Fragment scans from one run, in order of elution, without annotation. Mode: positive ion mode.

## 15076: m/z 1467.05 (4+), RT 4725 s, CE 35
mass Height
1975.016 1.000
1969.526 0.831
1887.225 0.528
1971.839 0.404
1864.247 0.256
1993.115 0.227
1885.655 0.183
1961.915 0.124
1931.587 0.084
1829.428 0.078
1978.338 0.071
1987.386 0.068
1869.467 0.067
1796.191 0.063
1997.672 0.059
1915.809 0.054
1859.791 0.045

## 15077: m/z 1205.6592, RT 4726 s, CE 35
mass Height
1188.022 1.000
651.123 0.658
1193.236 0.255

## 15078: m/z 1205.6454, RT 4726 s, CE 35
mass Height
1095.179 1.000
1182.025 0.665

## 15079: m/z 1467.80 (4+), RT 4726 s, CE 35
mass Height
1971.035 1.000
1951.112 0.900
1990.922 0.730
1977.912 0.670
1879.069 0.662
1993.779 0.633
1987.071 0.552
1985.622 0.393
1898.343 0.368
1910.444 0.216
1974.464 0.215
1959.476 0.161
1793.857 0.150
1806.326 0.126
1918.852 0.119
1982.006 0.115
1966.644 0.109
1939.307 0.102
1983.099 0.101
1887.814 0.093
1954.267 0.086
1911.117 0.079

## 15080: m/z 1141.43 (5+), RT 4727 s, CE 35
mass Height
1933.166 1.000
1985.289 0.978
1958.438 0.589
1970.562 0.532
1987.810 0.353
1901.438 0.289
1972.258 0.247
1366.819 0.228
1238.691 0.192
1974.336 0.166
1988.955 0.140
1123.284 0.138
1995.260 0.137
1986.641 0.130
1962.711 0.129
1984.244 0.117
1266.868 0.113
1982.633 0.106
1946.195 0.103
974.275 0.094
1898.338 0.089
1998.495 0.083

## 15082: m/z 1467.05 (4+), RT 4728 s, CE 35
mass Height
1900.425 1.000
1930.470 0.984
1939.271 0.787
1937.660 0.447
1983.641 0.395
1925.952 0.354
1997.823 0.303
1972.211 0.302
1895.029 0.261
1995.095 0.256
1954.797 0.101
1938.306 0.095
1935.239 0.082
1801.848 0.081
1989.386 0.074
1856.014 0.064
1905.401 0.058
1826.127 0.047
1961.908 0.043
1959.319 0.043
1931.350 0.042

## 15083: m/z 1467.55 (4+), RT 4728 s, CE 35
mass Height
1957.584 1.000
1941.594 0.899
1990.288 0.706
1999.225 0.544
1929.474 0.391
1980.448 0.320
1978.475 0.314
1931.740 0.294
1964.655 0.118
1958.355 0.116
1993.726 0.105
1940.508 0.101
1805.771 0.072
1904.974 0.054
1937.578 0.054
1981.153 0.052
1948.942 0.050
1995.755 0.048
1969.203 0.046
1960.582 0.040

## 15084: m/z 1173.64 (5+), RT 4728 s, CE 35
mass Height
1966.796 1.000
1950.745 0.835
1917.842 0.648
1993.862 0.490
1895.638 0.400
1990.578 0.387
1883.134 0.354
1986.368 0.282
1850.048 0.263
1934.733 0.186
1832.302 0.181
1793.019 0.138
1961.029 0.128
1997.086 0.127
1407.221 0.122
1912.906 0.119
1887.127 0.111
1937.635 0.097
1155.590 0.088
1910.900 0.087
1953.686 0.082
1942.078 0.082

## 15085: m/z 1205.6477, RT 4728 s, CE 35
mass Height
1187.931 1.000
1182.433 0.245
1008.094 0.193
1158.237 0.189
1173.327 0.129
1047.490 0.123
970.867 0.107
1016.564 0.095
996.010 0.091
1184.327 0.085

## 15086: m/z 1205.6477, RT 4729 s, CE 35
mass Height
1028.286 1.000
996.132 0.555

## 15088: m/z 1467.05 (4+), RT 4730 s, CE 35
mass Height
1981.355 1.000
1994.022 0.795
1988.876 0.531
1959.017 0.391
1957.096 0.361
1986.156 0.304
1977.484 0.274
1903.251 0.246
1983.914 0.208
1856.690 0.159
1931.495 0.141
1904.751 0.134
1915.714 0.122
1999.205 0.117
1879.195 0.112
1954.853 0.092
1974.856 0.088
1970.031 0.086
1965.386 0.070
1985.175 0.060
1963.936 0.041

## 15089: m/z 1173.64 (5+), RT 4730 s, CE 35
mass Height
1980.601 1.000
1996.401 0.661
1973.909 0.438
1861.269 0.314
1962.544 0.275
1959.414 0.208
1978.864 0.155
1931.353 0.062
1956.277 0.062
1934.353 0.058
1970.384 0.053
1915.947 0.050
1975.254 0.050
1851.993 0.047

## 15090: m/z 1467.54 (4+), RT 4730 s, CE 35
mass Height
1994.997 1.000
1933.382 0.802
1961.541 0.302
1943.041 0.285
1963.092 0.227
1973.478 0.157
1959.987 0.094
1932.357 0.094
1986.582 0.080
1975.814 0.056
1893.034 0.054
1992.246 0.054
1914.046 0.053
1958.360 0.046
1875.787 0.044
1905.254 0.043
1953.071 0.043

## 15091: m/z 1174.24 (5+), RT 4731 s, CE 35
mass Height
1155.611 1.000
1982.527 0.860
1407.536 0.771
1927.816 0.468
1126.223 0.379
1307.754 0.265
1877.953 0.263
1890.428 0.239
1279.592 0.136
1354.219 0.133
1889.097 0.098
1028.735 0.098
1668.019 0.083
1403.215 0.082
1150.020 0.077
1958.977 0.076
1976.239 0.076
1250.987 0.066
1152.316 0.063
960.357 0.062
1408.492 0.061
1022.436 0.061

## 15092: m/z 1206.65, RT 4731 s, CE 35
mass Height
1188.079 1.000
1158.559 0.125
1076.447 0.114
1082.650 0.102
1182.147 0.074
1184.788 0.072
1182.828 0.070
1190.007 0.059
1058.513 0.058
980.905 0.049
1180.796 0.043

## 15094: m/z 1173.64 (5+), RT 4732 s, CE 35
mass Height
1938.689 1.000
1978.628 0.436
1982.981 0.422
1960.844 0.419
1155.490 0.339
1933.002 0.298
1995.460 0.251
1931.251 0.250
1991.261 0.230
1957.762 0.194
1927.927 0.158
1988.194 0.117
1869.695 0.110
1975.647 0.107
1994.346 0.102
1985.114 0.099
1977.917 0.098
1986.555 0.094
1126.104 0.093
1956.708 0.086
1878.709 0.081
1407.240 0.079

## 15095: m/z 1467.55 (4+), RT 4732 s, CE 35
mass Height
1988.017 1.000
1941.029 0.763
1924.968 0.499
1933.810 0.439
1879.060 0.393
1947.228 0.392
1967.334 0.350
1965.020 0.340
1998.801 0.338
1902.919 0.305
1829.321 0.258
1908.256 0.214
1923.315 0.183
1977.753 0.172
1866.596 0.158
1912.591 0.150
1984.383 0.141
1919.039 0.140
1986.707 0.130
1997.630 0.116
1985.556 0.114
1959.013 0.107

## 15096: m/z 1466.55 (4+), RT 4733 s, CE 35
mass Height
1981.566 1.000
1951.240 0.824
1988.035 0.772
1976.658 0.725
1910.476 0.469
1991.408 0.381
1998.463 0.159
1989.879 0.130
1893.166 0.101
1938.018 0.086
1974.167 0.082
1969.721 0.080
1949.008 0.075
1889.213 0.051
1885.593 0.049
1989.043 0.044
1791.685 0.042

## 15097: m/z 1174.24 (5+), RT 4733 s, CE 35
mass Height
1155.656 1.000
1407.587 0.828
1969.419 0.334
1972.433 0.325
1307.707 0.254
1126.134 0.243
1908.982 0.205
1999.220 0.200
1279.471 0.200
1354.330 0.183
1149.954 0.157
1028.554 0.087
1251.112 0.085
1848.927 0.077
1403.267 0.064
1022.726 0.063
1774.138 0.063
1398.858 0.060
981.580 0.057
1303.424 0.048
1246.822 0.047
1010.476 0.046

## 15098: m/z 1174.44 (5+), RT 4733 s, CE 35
mass Height
1991.884 1.000
1986.258 0.622
1972.563 0.457
1155.749 0.432
1935.317 0.390
1407.917 0.382
1937.580 0.312
1955.908 0.227
1910.924 0.186
1979.936 0.165
1833.627 0.159
1993.691 0.150
1966.336 0.148
1926.289 0.142
1959.676 0.136
1307.839 0.131
1998.833 0.122
1872.305 0.117
1999.801 0.113
1126.482 0.113
1354.466 0.112
1403.544 0.107

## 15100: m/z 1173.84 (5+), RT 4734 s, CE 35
mass Height
1957.512 1.000
1964.823 0.818
1978.451 0.770
1981.924 0.705
1975.988 0.652
1989.999 0.601
1948.409 0.591
1988.120 0.582
1871.100 0.542
1982.711 0.494
1979.168 0.478
1929.259 0.371
1907.645 0.306
1992.173 0.242
1911.598 0.212
1155.590 0.210
1873.565 0.192
1998.063 0.174
1903.020 0.135
1856.659 0.093
1279.082 0.084
1974.288 0.074

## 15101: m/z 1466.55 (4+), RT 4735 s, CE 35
mass Height
1984.310 1.000
1993.666 0.879
1958.697 0.373
1975.505 0.346
1920.037 0.306
1837.264 0.304
1981.622 0.288
1957.608 0.243
1931.911 0.233
1807.419 0.197
1987.456 0.189
1988.664 0.185
1989.651 0.156
1976.860 0.132
1998.307 0.112
1934.471 0.079
1888.963 0.078
1888.101 0.066
1815.156 0.063
1940.459 0.059
1991.961 0.052
1971.868 0.044

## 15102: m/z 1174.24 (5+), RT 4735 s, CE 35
mass Height
1990.528 1.000
1933.488 0.485
1961.248 0.300
1988.094 0.296
1909.196 0.239
1952.770 0.236
1964.251 0.227
1992.974 0.214
1967.039 0.202
1995.945 0.189
1155.690 0.167
1907.942 0.157
1871.895 0.146
1891.031 0.135
1958.881 0.126
1958.217 0.117
1980.802 0.117
1960.207 0.112
1948.230 0.108
1280.025 0.094
1978.447 0.092
1896.280 0.080

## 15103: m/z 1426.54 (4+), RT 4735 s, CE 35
mass Height
1962.341 1.000
1974.125 0.330
1990.698 0.285
1955.101 0.243
1984.586 0.197
1979.775 0.192
1966.985 0.191
1923.234 0.154
1985.755 0.125
1969.024 0.113
1848.500 0.075
1945.682 0.067
1952.088 0.066
1827.632 0.058
1933.220 0.053
1994.791 0.052
1989.276 0.048
1976.995 0.043

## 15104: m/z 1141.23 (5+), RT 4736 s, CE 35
mass Height
1956.074 1.000
1871.341 0.270
1962.712 0.270
1906.240 0.248
1997.261 0.188
1992.376 0.167
1973.568 0.121
1951.099 0.116
1923.648 0.114
1964.037 0.110
1950.293 0.105
1745.884 0.091
1917.174 0.067
1979.147 0.061
1976.161 0.059
1881.177 0.054
1972.518 0.051
1907.517 0.045
1366.846 0.044
1917.961 0.044
1016.943 0.042
1815.541 0.040

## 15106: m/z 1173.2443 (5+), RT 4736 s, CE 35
mass Height
1983.365 1.000
1939.754 0.910
1998.620 0.737
1955.095 0.729
1961.765 0.616
1976.245 0.579
1970.481 0.447
1947.172 0.415
1964.049 0.388
1407.337 0.355
1155.410 0.341
1981.948 0.251
1997.373 0.236
1960.784 0.203
1864.179 0.197
1986.740 0.192
1979.767 0.169
1966.854 0.142
1307.544 0.132
1918.979 0.128
1910.674 0.109
1912.393 0.103

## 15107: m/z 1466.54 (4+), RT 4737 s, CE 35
mass Height
1975.540 1.000
1959.724 0.898
1934.040 0.836
1991.815 0.406
1961.449 0.310
1993.497 0.246
1945.965 0.208
1955.143 0.174
1974.070 0.135
1943.663 0.106
1934.957 0.103
1966.271 0.094
1930.204 0.091
1811.903 0.085
1981.225 0.081
1925.170 0.077
1838.217 0.069
1927.213 0.065
1864.942 0.063
1977.095 0.061
1904.122 0.061
1808.274 0.052

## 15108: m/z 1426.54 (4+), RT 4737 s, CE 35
mass Height
1937.626 1.000
1990.037 0.361
1993.172 0.244
1989.368 0.159
1931.607 0.148
1975.725 0.119
1987.601 0.109
1968.030 0.067
1991.390 0.061
1983.326 0.056
1890.463 0.053
1996.257 0.048
1964.806 0.047
1949.378 0.045
1981.593 0.041

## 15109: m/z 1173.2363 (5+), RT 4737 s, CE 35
mass Height
1407.850 1.000
1155.851 0.958
1989.148 0.867
1958.476 0.804
1979.784 0.779
1877.750 0.649
1984.426 0.586
1307.931 0.526
1903.740 0.429
1126.538 0.343
1251.440 0.308
1028.950 0.294
1996.804 0.260
1982.130 0.234
1981.523 0.229
1279.743 0.206
1986.039 0.165
1303.180 0.165
1010.660 0.162
1016.561 0.145
1408.529 0.132
1022.720 0.131

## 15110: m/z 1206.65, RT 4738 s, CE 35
mass Height
1188.106 1.000
1158.614 0.464
1020.413 0.143
1184.033 0.142
1182.480 0.105
1146.498 0.100
1082.690 0.097
993.266 0.087
1180.699 0.079
1189.137 0.075
1008.306 0.068
637.682 0.066
1035.972 0.065
953.740 0.057

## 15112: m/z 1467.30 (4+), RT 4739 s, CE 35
mass Height
1923.952 1.000
1949.557 0.848
1988.329 0.798
1938.485 0.582
1936.876 0.571
1950.993 0.413
1991.644 0.401
1996.394 0.278
1999.726 0.211
1977.120 0.201
1966.318 0.184
1889.214 0.182
1984.095 0.131
1997.372 0.130
1972.377 0.127
1941.911 0.125
1956.889 0.110
1928.899 0.098
1910.283 0.097
1981.416 0.095
1810.379 0.087
1883.016 0.080

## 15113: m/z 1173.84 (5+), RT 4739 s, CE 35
mass Height
1998.213 1.000
1996.862 0.366
1929.153 0.188
1941.498 0.105
1982.760 0.086
1927.048 0.078
1916.755 0.068
1980.765 0.046
1988.604 0.042

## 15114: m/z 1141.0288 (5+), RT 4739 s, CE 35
mass Height
1992.198 1.000
1899.274 0.317
1909.869 0.261
1912.552 0.236
1961.936 0.161
1941.723 0.157
1908.246 0.140
1987.044 0.130
1948.327 0.125
1968.961 0.108
1950.330 0.107
1971.231 0.102
1948.962 0.098
1992.912 0.083
1998.375 0.079
1868.560 0.069
1863.584 0.054
1905.863 0.052
1964.351 0.048
1906.829 0.045
1973.680 0.041

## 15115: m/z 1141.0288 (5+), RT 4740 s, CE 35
mass Height
1993.974 1.000
1957.748 0.971
1986.209 0.726
1887.441 0.709
1952.165 0.677
1366.965 0.628
1921.681 0.615
1122.865 0.551
1995.967 0.335
1976.678 0.325
1974.208 0.274
1979.944 0.213
1918.960 0.202
1879.038 0.194
1238.718 0.182
1946.231 0.177
1086.058 0.175
1267.493 0.169
1830.700 0.167
1997.877 0.153
1991.847 0.139
1933.055 0.136

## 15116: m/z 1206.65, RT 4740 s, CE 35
mass Height
1188.020 1.000
1158.686 0.895
1184.410 0.836
1177.281 0.527
1008.499 0.415

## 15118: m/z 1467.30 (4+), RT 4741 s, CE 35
mass Height
1992.358 1.000
1974.937 0.547
1921.369 0.470
1994.953 0.446
1880.698 0.292
1961.640 0.257
1988.910 0.246
1899.721 0.212
1957.979 0.186
1996.707 0.134
1972.780 0.115
1820.240 0.109
1778.944 0.097
1915.638 0.095
1978.408 0.092
1973.893 0.086
1911.011 0.078
1962.435 0.076
1937.630 0.067
1980.182 0.052
1976.031 0.048
1967.080 0.043

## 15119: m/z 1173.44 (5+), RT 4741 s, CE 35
mass Height
1949.196 1.000
1736.655 0.705
1999.972 0.531
1903.356 0.495
1974.229 0.450
1965.874 0.442
1931.194 0.260
1992.008 0.259
1954.823 0.245
1943.779 0.234
1979.325 0.212
1938.588 0.180
1921.985 0.168
1936.700 0.142
1951.500 0.136
1996.939 0.125
1985.944 0.123
1988.935 0.119
1932.967 0.109
1875.745 0.089
1995.722 0.087
1882.725 0.087

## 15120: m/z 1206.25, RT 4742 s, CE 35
mass Height
1189.967 1.000
1092.556 0.686
1101.076 0.621
1019.352 0.527
1070.223 0.492
1180.778 0.447

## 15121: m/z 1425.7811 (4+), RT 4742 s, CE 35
mass Height
1934.247 1.000
1990.264 0.912
1989.246 0.657
1996.375 0.520
1909.796 0.397
1974.030 0.374
1965.005 0.323
1936.642 0.263
1906.069 0.231
1961.850 0.219
1870.855 0.205
1929.808 0.199
1947.279 0.182
1926.340 0.179
1995.540 0.164
1997.581 0.163
1984.484 0.163
1912.526 0.158
1963.499 0.155
1941.744 0.130
524.675 0.127
1994.511 0.121

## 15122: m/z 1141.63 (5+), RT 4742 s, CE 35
mass Height
1996.037 1.000
1880.276 0.387
1123.195 0.325
1931.094 0.300
1366.917 0.278
1990.059 0.166
1975.856 0.144
1853.166 0.142
1266.998 0.127
1991.705 0.102
1093.836 0.094
1959.234 0.069
1927.294 0.060
1963.881 0.043
1965.995 0.042
1238.671 0.041

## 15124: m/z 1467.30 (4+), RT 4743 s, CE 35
mass Height
1993.885 1.000
1900.367 0.940
1937.639 0.801
1998.115 0.758
1928.685 0.642
1990.738 0.621
1975.624 0.619
1983.307 0.554
1919.112 0.535
1985.333 0.534
1988.819 0.424
1974.311 0.339
1960.697 0.327
1991.812 0.250
1925.872 0.198
1846.581 0.189
1957.440 0.185
1993.223 0.151
1876.786 0.149
1987.709 0.133
1968.101 0.129
1869.043 0.126

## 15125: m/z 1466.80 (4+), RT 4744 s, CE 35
mass Height
1993.967 1.000
1947.161 0.854
1939.804 0.348
1957.264 0.295
1973.157 0.267
1833.987 0.230
1997.631 0.174
1891.726 0.160
1979.248 0.116
1986.111 0.102
1942.518 0.101
1988.001 0.095
1950.129 0.082
1922.346 0.079
1977.353 0.078
1928.782 0.074
1982.872 0.070
1962.357 0.069
1975.087 0.062
1908.318 0.062
1919.185 0.061
1932.876 0.060

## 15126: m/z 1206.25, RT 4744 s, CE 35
mass Height
1187.737 1.000
1158.324 0.495
976.569 0.222
1189.424 0.139
1053.365 0.134

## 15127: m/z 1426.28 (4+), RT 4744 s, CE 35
mass Height
1904.922 1.000
1944.352 0.641
1907.148 0.442
1987.505 0.435
1969.194 0.326
1922.100 0.324
1976.439 0.238
1989.083 0.206
1985.734 0.119
1932.323 0.099
1970.833 0.093
1984.734 0.075
1992.862 0.056
1924.396 0.055
1913.845 0.053
1965.310 0.051
1948.234 0.049
1938.185 0.041

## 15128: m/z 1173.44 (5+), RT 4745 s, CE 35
mass Height
1979.847 1.000
1863.395 0.985
1945.358 0.702
1874.665 0.518
1919.157 0.508
1963.034 0.481
1989.812 0.403
1977.883 0.307
1992.918 0.232
1970.698 0.225
1976.927 0.166
1952.991 0.118
1948.862 0.104
1912.472 0.083
1892.463 0.079
1998.851 0.074
1989.012 0.066
1991.180 0.066
1949.997 0.061
1946.999 0.058
1983.072 0.056
1925.932 0.053

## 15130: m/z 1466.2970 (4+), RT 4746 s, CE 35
mass Height
1998.150 1.000
1992.379 0.885
1995.933 0.792
1993.401 0.641
1995.067 0.576
1882.670 0.420
1978.869 0.411
1918.384 0.348
1989.654 0.322
1977.487 0.290
1968.388 0.260
1972.685 0.257
1960.225 0.247
1988.968 0.209
1956.765 0.163
1958.280 0.158
1854.346 0.151
1853.472 0.130
1953.729 0.122
1951.148 0.115
1969.484 0.096
1986.289 0.089

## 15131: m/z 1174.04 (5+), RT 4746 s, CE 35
mass Height
1993.995 1.000
1155.673 0.559
1971.342 0.500
1961.832 0.369
1407.688 0.303
1920.951 0.254
1977.506 0.222
1999.345 0.196
1982.032 0.176
1932.450 0.173
1307.769 0.159
1979.702 0.152
1997.871 0.151
1989.454 0.146
1952.974 0.124
1126.101 0.117
1279.614 0.116
1809.747 0.105
960.253 0.097
1919.093 0.082
981.697 0.066
1987.292 0.062

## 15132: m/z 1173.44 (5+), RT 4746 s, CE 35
mass Height
1987.463 1.000
1999.778 0.888
1974.250 0.582
1945.781 0.251
1860.069 0.234
1893.310 0.115
1894.430 0.104
1963.755 0.087
1998.912 0.076
1968.883 0.076
1979.122 0.071
1977.224 0.055
1955.311 0.052
1992.843 0.046
1982.316 0.044
1913.437 0.040

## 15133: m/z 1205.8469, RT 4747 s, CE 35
mass Height
1187.946 1.000
1184.712 0.776
1068.104 0.759
946.416 0.368

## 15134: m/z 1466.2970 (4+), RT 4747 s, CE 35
mass Height
1937.151 1.000
1995.873 0.536
1951.335 0.452
1969.799 0.231
1989.883 0.191
1868.775 0.136
1997.697 0.133
1925.888 0.126
1901.427 0.116
1985.216 0.114
1916.081 0.111
1944.137 0.104
1993.137 0.103
1963.052 0.092
1847.601 0.087
1877.988 0.081
1962.026 0.080
1933.391 0.078
1973.152 0.072
1952.695 0.070
1980.562 0.068
1947.005 0.063

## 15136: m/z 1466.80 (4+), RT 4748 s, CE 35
mass Height
1937.749 1.000
1896.553 0.507
1993.943 0.435
1919.563 0.342
1983.517 0.329
1996.144 0.199
1963.936 0.180
1945.338 0.137
1956.095 0.117
1940.500 0.097
1894.745 0.092
1985.595 0.076
1966.477 0.075
1989.000 0.074
1909.720 0.060
1969.161 0.059
1955.441 0.058
1946.107 0.056
1888.953 0.052
1950.166 0.046
1873.536 0.045
1987.652 0.045

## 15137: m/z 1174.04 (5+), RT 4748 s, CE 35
mass Height
1985.107 1.000
1972.276 0.680
1155.629 0.522
1995.426 0.502
1407.395 0.443
1908.981 0.386
1982.781 0.358
1126.301 0.206
1865.882 0.195
1307.802 0.170
1970.916 0.109
1956.122 0.108
1847.302 0.091
1968.974 0.091
1902.407 0.085
1354.156 0.084
1965.870 0.068
1997.691 0.066
999.342 0.065
1969.991 0.065
1944.042 0.064
1956.969 0.064

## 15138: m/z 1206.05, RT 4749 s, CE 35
mass Height
1173.615 1.000

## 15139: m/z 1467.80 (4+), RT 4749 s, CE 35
mass Height
1877.585 1.000
1896.102 0.401
1981.631 0.359
1993.121 0.354
1951.757 0.342
1856.964 0.330
1824.583 0.322
1916.220 0.301
1953.335 0.235
1948.257 0.230
1959.567 0.200
1941.998 0.200
1984.571 0.194
1996.560 0.187
1983.257 0.168
1905.185 0.138
1989.703 0.132
1979.166 0.127
1964.790 0.118
1839.048 0.111
1997.911 0.101
1398.993 0.099

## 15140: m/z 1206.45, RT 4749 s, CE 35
mass Height
1187.840 1.000
1158.603 0.374
1182.424 0.134
1146.218 0.119
1082.104 0.107
1008.514 0.103
875.500 0.097
660.588 0.088
1070.102 0.082
1077.569 0.065
1002.405 0.065

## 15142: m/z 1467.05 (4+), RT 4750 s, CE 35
mass Height
1955.099 1.000
1994.445 0.628
1978.164 0.249
1915.425 0.242
1975.069 0.221
1992.751 0.156
1946.668 0.115
1967.142 0.108
1855.981 0.103
1931.611 0.083
1907.337 0.078
1953.626 0.075
1991.978 0.073
1997.879 0.071
1986.653 0.065
1973.365 0.063
1933.104 0.060
1924.788 0.057
1996.289 0.057

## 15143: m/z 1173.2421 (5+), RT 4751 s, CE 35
mass Height
1976.971 1.000
1983.959 0.655
1155.672 0.560
1956.500 0.455
1407.434 0.430
1962.823 0.366
1966.408 0.330
1938.434 0.293
1354.242 0.163
1279.150 0.157
1901.721 0.111
1931.003 0.098
1999.570 0.097
1973.582 0.097
1307.861 0.080
1771.792 0.067
1122.613 0.067
942.386 0.065
1991.370 0.063
1251.557 0.063
1126.049 0.063
1152.110 0.061

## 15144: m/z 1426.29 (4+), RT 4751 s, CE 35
mass Height
1959.044 1.000
1996.366 0.371
1976.338 0.306
1920.042 0.253
1989.608 0.185
1745.191 0.159
1930.361 0.147
1961.052 0.137
1998.867 0.118
1993.231 0.117
1980.738 0.110
1933.318 0.091
1963.120 0.090
1936.001 0.083
1897.170 0.065
1983.152 0.065
1987.579 0.063
1902.756 0.059
1955.593 0.058
1891.788 0.056
1994.969 0.056
1991.822 0.056

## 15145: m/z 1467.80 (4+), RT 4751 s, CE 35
mass Height
1997.936 1.000
1848.235 0.343
1994.798 0.328
1951.354 0.237
1983.273 0.229
1963.399 0.229
1996.137 0.177
1988.050 0.133
1877.309 0.095
1974.787 0.093
1969.279 0.090
1987.037 0.082
1936.014 0.079
1977.281 0.079
1949.396 0.068
1976.208 0.067
1799.645 0.066
1918.552 0.066
1889.712 0.061
1954.563 0.060
1896.767 0.048

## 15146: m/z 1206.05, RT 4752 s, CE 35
mass Height
1187.723 1.000

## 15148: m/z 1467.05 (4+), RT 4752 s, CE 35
mass Height
1878.988 1.000
1999.225 0.869
1907.697 0.819
1982.585 0.731
1979.585 0.602
1963.789 0.375
1976.669 0.226
1975.823 0.195
1910.985 0.169
1971.155 0.146
1985.677 0.135
1984.849 0.127
1963.039 0.117
1904.809 0.105
1988.020 0.104
1992.595 0.100
1950.935 0.090
1973.272 0.081
1997.326 0.070
1906.067 0.069
1916.877 0.067
1903.450 0.066

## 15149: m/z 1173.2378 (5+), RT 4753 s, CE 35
mass Height
1978.683 1.000
1997.518 0.805
1944.587 0.342
1943.372 0.187
1998.337 0.146
1931.960 0.136
1757.750 0.115
1807.881 0.089
1968.430 0.087
1971.531 0.084
1993.991 0.084
1922.934 0.084
1973.996 0.082
1995.815 0.072
1901.743 0.062
1962.031 0.058
1991.564 0.057
1990.467 0.048
1407.132 0.044
1942.171 0.043
1939.588 0.041

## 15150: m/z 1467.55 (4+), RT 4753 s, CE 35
mass Height
1987.233 1.000
1997.326 0.572
1951.833 0.520
1980.165 0.307
1891.359 0.294
1985.435 0.281
1961.730 0.212
1917.953 0.210
1971.146 0.199
1899.588 0.112
1983.500 0.111
1713.765 0.105
1892.245 0.086
1994.745 0.081
1928.849 0.069
1926.276 0.061
1892.900 0.053

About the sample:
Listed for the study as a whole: food metagenome, blank sample
Mass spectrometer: LTQ-FT (Thermo Fisher Scientific)
Sample: food: Honey; organism: food metagenome
Project: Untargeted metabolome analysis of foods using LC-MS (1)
